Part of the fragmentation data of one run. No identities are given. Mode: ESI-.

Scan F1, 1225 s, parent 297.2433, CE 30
[297.244] 1000; [121.030] 96

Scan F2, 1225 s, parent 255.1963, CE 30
[255.199] 1000; [173.045] 99

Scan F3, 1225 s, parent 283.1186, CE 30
[283.264] 1000; [282.253] 12; [283.347] 8; [283.199] 7

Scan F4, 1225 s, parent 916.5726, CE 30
[325.200] 1000; [176.654] 930; [320.196] 902; [128.578] 751

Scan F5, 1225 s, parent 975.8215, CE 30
[726.111] 1000; [961.586] 892; [727.694] 862; [282.970] 844; [638.892] 814

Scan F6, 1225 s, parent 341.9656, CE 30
[112.985] 1000; [68.996] 248; [59.014] 202; [306.930] 117

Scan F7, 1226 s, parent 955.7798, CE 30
[255.233] 1000; [266.455] 92; [205.652] 80; [776.043] 77; [491.576] 75; [105.547] 72

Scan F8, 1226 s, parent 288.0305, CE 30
[59.014] 1000; [227.973] 156; [203.973] 147; [228.981] 43

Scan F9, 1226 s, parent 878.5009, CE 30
[92.562] 1000

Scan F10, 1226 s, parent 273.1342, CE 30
[273.136] 1000; [87.009] 720; [59.014] 570; [213.078] 496; [240.870] 271; [110.037] 234

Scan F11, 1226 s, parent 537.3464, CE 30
[59.014] 1000; [477.324] 528; [477.131] 256; [125.142] 215

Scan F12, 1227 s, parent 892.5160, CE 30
[113.152] 1000; [271.487] 980; [856.348] 957; [377.578] 857

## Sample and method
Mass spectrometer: Thermo Orbitrap ID-X Tribrid
Study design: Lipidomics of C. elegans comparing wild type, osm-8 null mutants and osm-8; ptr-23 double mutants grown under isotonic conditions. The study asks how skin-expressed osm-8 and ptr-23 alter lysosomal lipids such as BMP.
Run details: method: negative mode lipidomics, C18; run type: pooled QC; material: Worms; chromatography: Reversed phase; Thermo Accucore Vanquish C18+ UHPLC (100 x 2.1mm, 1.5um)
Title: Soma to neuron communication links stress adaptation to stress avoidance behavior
